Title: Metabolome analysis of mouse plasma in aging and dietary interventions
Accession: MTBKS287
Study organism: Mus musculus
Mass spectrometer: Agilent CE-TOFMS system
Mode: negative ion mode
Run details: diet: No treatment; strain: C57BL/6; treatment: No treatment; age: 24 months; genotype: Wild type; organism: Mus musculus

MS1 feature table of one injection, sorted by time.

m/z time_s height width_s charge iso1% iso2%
61.482 332 1.8e3 5 - - -
152.060 332 1.7e3 14 - - -
120.173 333 8.2e3 7 - - -
96.970 333 1.5e3 52 - - -
92.191 334 4.0e3 13 - - -
92.337 334 2.5e3 5 - - -
61.291 334 2.2e3 5 - - -
144.991 334 1.7e3 13 - - -
121.818 334 1.5e3 7 - - -
77.024 335 1.7e3 5 - - -
121.850 335 1.7e3 7 - - -
118.022 336 2.1e3 8 - - -
61.720 336 1.6e3 5 - - -
61.898 337 1.5e3 5 - - -
60.121 338 9.2e3 10 - - -
155.005 338 1.5e3 53 - - -
118.927 339 2.0e3 6 - - -
121.606 339 1.9e3 6 - - -
61.482 340 1.8e3 3 - - -
121.972 340 1.6e3 3 - - -
92.219 340 3.2e3 9 - - -
118.300 340 2.1e3 8 - - -
61.391 340 2.0e3 5 - - -
91.037 341 3.5e3 7 - - -
123.989 341 2.4e3 13 - - -
77.025 341 2.1e3 5 - - -
118.211 341 2.1e3 8 - - -
194.984 341 1.4e3 13 - - -
119.937 342 8.2e3 5 - - -
120.882 342 2.9e3 5 - - -
61.140 342 2.8e3 5 - - -
58.857 343 4.1e3 6 - - -
60.818 343 3.0e3 5 - - -
152.065 343 1.9e3 25 - - -
92.415 344 2.0e3 13 - - -
61.592 344 1.7e3 7 - - -
59.950 344 7.8e3 5 - - -
92.191 344 3.6e3 5 - - -
61.236 344 2.6e3 6 - - -
61.729 345 1.5e3 9 - - -
120.174 346 8.2e3 5 - - -
120.684 346 3.5e3 5 - - -
121.144 346 3.1e3 3 - - -
92.132 347 7.5e3 8 - - -
60.144 347 7.3e3 9 - - -
120.307 347 6.1e3 7 - - -
77.994 347 3.1e3 74 - - -
61.409 347 2.1e3 3 - - -
92.214 348 3.4e3 3 - - -
61.090 348 3.4e3 15 - - -
60.117 349 9.1e3 9 - - -
60.429 349 4.7e3 5 - - -
121.426 349 2.0e3 8 - - -
61.710 349 1.6e3 5 - - -
120.716 350 3.4e3 4 - - -
60.768 352 3.1e3 3 - - -
60.221 352 6.6e3 7 - - -
62.027 352 2.6e3 9 - - -
118.275 352 2.2e3 7 - - -
60.167 354 7.3e3 37 - - -
120.358 354 5.3e3 5 - - -
60.687 354 3.5e3 7 - - -
118.686 354 2.0e3 7 - - -
61.738 354 1.7e3 5 - - -
152.060 355 1.5e3 7 - - -
58.942 356 4.7e3 6 - - -
58.794 356 4.4e3 6 - - -
123.994 356 2.1e3 16 - - -
137.048 356 1.8e3 14 - - -
75.980 356 2.0e3 75 - - -
137.044 356 1.8e3 15 - - -
61.793 356 1.5e3 5 - - -
58.906 357 4.1e3 5 - - -
61.273 357 2.3e3 5 - - -
61.871 357 1.4e3 5 - - -
60.560 358 4.1e3 3 - - -
60.827 358 2.9e3 8 - - -
61.930 358 1.4e3 6 - - -
60.185 358 7.3e3 53 - - -
123.990 358 2.1e3 24 - - -
60.370 359 5.1e3 5 - - -
121.202 359 2.6e3 4 - - -
194.984 359 1.6e3 17 - - -
60.406 360 5.0e3 5 - - -
61.373 360 2.1e3 5 - - -
180.088 360 1.5e3 485 - - -
61.336 362 2.2e3 9 - - -
60.746 362 3.1e3 6 - - -
61.400 362 2.0e3 5 - - -
58.821 363 4.2e3 6 - - -
61.437 363 2.0e3 6 - - -
61.724 363 1.6e3 6 - - -
121.214 364 2.6e3 7 - - -
121.618 364 1.9e3 7 - - -
61.953 364 1.4e3 8 - - -
60.167 364 7.1e3 12 - - -
61.154 364 2.5e3 5 - - -
106.022 364 1.7e3 9 - - -
121.869 364 1.5e3 7 - - -
92.213 365 3.7e3 5 - - -
120.223 366 6.9e3 6 - - -
119.989 366 6.9e3 9 - - -
123.994 366 2.0e3 5 - - -
118.832 366 1.9e3 6 - - -
60.094 367 1.0e4 16 - - -
120.805 368 3.0e3 5 - - -
121.458 368 1.9e3 6 - - -
60.501 368 4.4e3 5 - - -
121.240 369 2.5e3 5 - - -
152.060 369 1.6e3 3 - - -
60.401 370 4.8e3 7 - - -
118.275 370 2.2e3 7 - - -
118.205 370 2.1e3 7 - - -
118.016 370 1.9e3 6 - - -
137.048 370 1.7e3 9 - - -
60.130 370 9.2e3 4 - - -
62.104 370 1.4e3 7 - - -
58.919 371 4.3e3 5 - - -
92.448 371 1.9e3 4 - - -
92.258 372 3.2e3 7 - - -
60.872 372 2.8e3 14 - - -
121.202 372 2.6e3 9 - - -
124.035 372 1.9e3 7 - - -
120.281 372 5.9e3 4 - - -
121.497 373 1.9e3 5 - - -
61.710 373 1.5e3 7 - - -
106.026 374 1.9e3 9 - - -
120.173 374 8.3e3 17 - - -
60.592 374 3.7e3 5 - - -
77.024 374 1.5e3 9 - - -
121.965 374 1.5e3 8 - - -
60.759 375 3.2e3 3 - - -
58.968 376 4.6e3 6 - - -
60.203 376 6.8e3 5 - - -
61.250 376 2.2e3 5 - - -
61.491 376 1.9e3 5 - - -
152.060 377 1.8e3 5 - - -
137.048 377 1.7e3 5 - - -
58.581 378 3.6e3 4 - - -
60.945 378 2.6e3 3 - - -
60.963 378 2.5e3 4 - - -
61.163 378 2.5e3 5 - - -
61.090 379 3.5e3 12 - - -
682.022 379 2.0e3 35 - - -
120.486 381 4.5e3 5 - - -
155.004 381 1.5e3 30 - - -
60.474 381 4.4e3 5 - - -
58.669 381 4.2e3 7 - - -
152.064 382 1.8e3 6 - - -
194.989 382 1.7e3 24 - - -
92.132 383 7.8e3 4 - - -
120.243 383 6.3e3 14 - - -
118.224 383 2.2e3 6 - - -
60.207 383 6.8e3 5 - - -
92.191 385 3.7e3 7 - - -
58.754 385 4.5e3 7 - - -
60.560 385 4.1e3 3 - - -
89.025 385 1.4e3 43 - - -
60.284 386 5.9e3 5 - - -
58.825 386 4.3e3 9 - - -
121.279 387 2.3e3 7 - - -
682.020 387 2.1e3 10 - - -
58.972 387 4.6e3 8 - - -
121.772 387 1.6e3 3 - - -
92.185 388 4.5e3 5 - - -
118.104 389 2.1e3 5 - - -
60.501 389 4.4e3 7 - - -
61.195 389 2.5e3 6 - - -
118.066 389 2.0e3 6 - - -
121.323 390 2.3e3 7 - - -
92.191 391 4.0e3 23 - - -
77.997 391 3.5e3 6 - - -
60.673 391 3.5e3 5 - - -
118.566 391 2.0e3 7 - - -
58.848 391 4.5e3 6 - - -
118.934 391 2.0e3 13 - - -
60.148 392 7.7e3 5 - - -
118.123 392 2.2e3 3 - - -
121.606 392 1.8e3 7 - - -
75.981 393 2.1e3 59 - - -
92.415 393 1.9e3 3 - - -
120.447 393 4.8e3 5 - - -
61.583 393 1.7e3 3 - - -
60.167 394 7.2e3 5 - - -
152.060 394 1.7e3 7 - - -
92.291 395 2.9e3 6 - - -
61.163 395 2.6e3 5 - - -
96.970 395 1.7e3 56 - - -
121.676 395 1.7e3 6 - - -
123.989 395 2.3e3 5 3 28 -
61.838 395 1.6e3 6 - - -
60.185 396 7.1e3 11 - - -
194.984 396 1.8e3 8 - - -
682.030 397 1.9e3 5 - - -
91.035 397 1.4e3 4 - - -
118.699 398 2.0e3 7 - - -
61.866 398 1.5e3 6 - - -
120.173 399 8.2e3 9 - - -
60.221 399 6.6e3 3 - - -
61.181 399 2.4e3 7 - - -
121.433 399 2.1e3 4 - - -
61.559 400 1.8e3 4 - - -
60.438 401 4.6e3 4 - - -
124.040 401 2.1e3 13 - - -
112.988 401 1.7e3 104 - - -
92.314 401 2.4e3 4 - - -
61.930 401 1.5e3 7 - - -
144.991 401 1.4e3 5 - - -
119.938 402 7.6e3 7 - - -
120.857 403 3.1e3 15 - - -
294.976 403 1.5e3 6 - - -
152.064 404 1.9e3 7 - - -
60.185 405 7.0e3 15 - - -
58.892 405 4.2e3 6 - - -
60.700 405 3.4e3 5 - - -
61.227 405 2.5e3 5 - - -
144.996 405 1.6e3 17 - - -
58.942 405 4.8e3 6 - - -
122.043 405 2.8e3 5 - - -
61.500 405 1.9e3 4 - - -
92.448 405 1.8e3 6 - - -
666.025 405 1.7e3 190 - - -
118.928 406 2.0e3 11 - - -
92.163 407 4.3e3 6 - - -
60.601 407 3.9e3 6 - - -
106.022 407 1.9e3 37 - - -
92.133 407 8.1e3 17 - - -
60.167 407 7.2e3 13 - - -
61.468 408 1.9e3 8 - - -
123.990 409 2.4e3 19 - - -
118.060 409 2.0e3 5 - - -
118.896 409 1.6e3 5 - - -
60.909 409 2.9e3 5 - - -
118.350 410 2.2e3 5 - - -
121.471 410 1.9e3 4 - - -
120.499 411 4.4e3 8 - - -
118.768 411 1.8e3 4 - - -
60.203 411 6.8e3 5 - - -
122.037 411 2.9e3 9 - - -
61.191 411 2.4e3 10 - - -
118.212 412 2.3e3 9 - - -
137.048 412 1.6e3 7 - - -
155.000 412 1.5e3 5 - - -
119.835 413 9.7e3 6 - - -
121.600 413 1.7e3 5 - - -
61.509 413 1.9e3 5 - - -
61.537 413 1.8e3 5 - - -
61.719 413 1.6e3 6 - - -
120.320 414 5.6e3 7 - - -
120.174 415 8.3e3 11 - - -
120.435 415 4.8e3 3 - - -
61.090 415 3.3e3 6 - - -
120.805 415 3.0e3 7 - - -
118.306 415 2.2e3 3 - - -
73.030 415 1.6e3 74 - - -
60.854 415 3.0e3 11 - - -
120.588 416 4.1e3 15 - - -
60.881 416 2.9e3 5 - - -
152.060 416 1.7e3 31 - - -
120.876 417 3.0e3 6 - - -
152.065 417 1.8e3 11 - - -
118.363 417 2.1e3 6 - - -
60.130 418 9.4e3 10 - - -
61.793 418 1.6e3 5 - - -
61.318 419 2.2e3 15 - - -
60.149 419 7.6e3 11 - - -
119.989 419 6.8e3 8 - - -
137.048 419 1.8e3 7 - - -
91.033 419 1.7e3 7 - - -
59.842 420 9.6e3 6 - - -
62.032 421 2.8e3 5 - - -
123.994 421 2.0e3 10 - - -
58.634 423 4.0e3 6 - - -
120.780 423 3.0e3 11 - - -
682.022 423 2.1e3 46 - - -
61.368 423 2.1e3 6 - - -
106.022 423 1.9e3 27 - - -
144.991 423 1.7e3 25 - - -
120.511 424 4.3e3 7 - - -
121.138 424 2.9e3 3 - - -
61.264 424 2.3e3 5 - - -
92.147 425 8.5e3 9 - - -
58.759 425 4.8e3 13 - - -
61.191 425 2.5e3 5 - - -
58.723 425 4.3e3 5 - - -
121.458 426 2.1e3 5 - - -
119.772 427 1.0e4 7 - - -
77.023 427 2.2e3 7 - - -
123.990 427 2.1e3 7 - - -
61.889 427 1.5e3 7 - - -
92.191 427 3.7e3 3 - - -
118.971 427 1.8e3 6 - - -
120.665 428 3.4e3 6 - - -
103.005 429 1.6e3 47 - - -
59.936 429 8.7e3 6 - - -
60.682 429 3.4e3 6 - - -
61.400 429 2.1e3 5 - - -
194.984 429 1.6e3 53 - - -
155.000 429 1.5e3 5 - - -
60.167 430 7.5e3 25 - - -
58.599 430 4.2e3 3 - - -
61.090 430 3.6e3 5 - - -
118.870 430 1.7e3 6 - - -
123.994 431 2.2e3 12 - - -
61.441 431 1.9e3 5 - - -
61.537 431 1.8e3 5 - - -
58.919 433 4.2e3 7 - - -
60.601 433 3.9e3 7 - - -
61.665 433 1.8e3 6 - - -
60.569 433 3.8e3 4 - - -
120.633 433 3.7e3 4 - - -
118.426 433 2.2e3 7 - - -
61.733 433 1.6e3 5 - - -
60.185 434 7.2e3 19 - - -
121.317 434 2.2e3 5 - - -
120.275 435 6.2e3 6 - - -
58.883 435 4.4e3 5 - - -
121.304 435 2.3e3 7 - - -
120.665 435 3.6e3 5 - - -
92.191 435 3.6e3 6 - - -
118.186 435 2.3e3 7 - - -
60.909 436 2.9e3 15 - - -
121.734 436 1.8e3 5 - - -
62.025 437 2.3e3 3 - - -
120.174 438 8.2e3 7 - - -
61.090 438 3.3e3 35 - - -
118.928 439 2.1e3 17 - - -
123.990 439 1.9e3 11 - - -
155.005 439 1.5e3 13 - - -
58.830 439 4.5e3 4 - - -
118.934 439 2.0e3 9 - - -
137.048 439 1.7e3 20 - - -
152.060 439 1.5e3 41 - - -
62.086 439 1.4e3 8 - - -
60.094 440 1.0e4 6 - - -
58.972 440 4.9e3 5 - - -
61.345 440 2.1e3 5 - - -
61.610 440 1.6e3 6 - - -
120.953 441 2.6e3 5 - - -
61.409 441 2.0e3 6 - - -
121.676 441 1.7e3 4 - - -
92.549 441 1.5e3 5 - - -
118.895 441 1.7e3 9 - - -
124.040 441 1.7e3 7 - - -
61.291 444 2.2e3 5 - - -
60.352 445 5.4e3 5 - - -
59.932 445 8.2e3 7 - - -
120.537 445 4.3e3 4 - - -
152.064 445 1.5e3 8 - - -
60.886 446 2.7e3 5 - - -
61.368 446 2.1e3 7 - - -
61.747 446 1.6e3 5 - - -
106.018 447 1.6e3 5 - - -
119.803 447 1.0e4 4 - - -
61.272 447 2.3e3 11 - - -
655.992 447 1.7e3 17 - - -
92.314 448 2.6e3 7 - - -
60.627 449 3.9e3 6 - - -
194.989 449 1.5e3 9 - - -
120.581 449 3.9e3 5 - - -
60.700 450 3.3e3 7 - - -
121.651 450 1.8e3 4 - - -
137.044 450 1.7e3 8 - - -
58.758 451 4.5e3 7 - - -
60.438 451 4.4e3 5 - - -
60.868 451 2.9e3 7 - - -
60.420 452 4.7e3 6 - - -
118.781 452 1.8e3 3 - - -
58.723 453 4.1e3 5 - - -
120.185 453 8.1e3 7 - - -
120.275 453 5.8e3 9 - - -
120.678 454 3.6e3 9 - - -
120.805 454 3.0e3 9 - - -
106.022 454 1.8e3 31 - - -
60.167 455 7.2e3 6 - - -
61.665 455 1.7e3 6 - - -
92.275 456 2.7e3 4 - - -
60.492 458 4.2e3 6 - - -
121.567 458 1.9e3 6 - - -
92.191 459 3.8e3 13 - - -
61.793 459 1.5e3 3 - - -
92.147 459 7.9e3 11 - - -
60.365 459 5.2e3 3 - - -
137.048 459 1.5e3 25 - - -
60.818 460 3.0e3 5 - - -
61.710 460 1.6e3 11 - - -
60.873 461 2.8e3 5 - - -
61.373 461 2.1e3 9 - - -
152.065 461 1.5e3 14 - - -
118.186 461 2.1e3 9 - - -
62.025 462 2.4e3 5 - - -
92.364 462 2.3e3 5 - - -
121.792 462 1.7e3 8 - - -
92.133 463 7.6e3 8 - - -
60.185 463 7.4e3 33 - - -
58.942 463 4.8e3 12 - - -
61.825 463 1.5e3 5 - - -
92.437 464 2.0e3 5 - - -
60.207 465 6.8e3 7 - - -
60.791 465 3.2e3 9 - - -
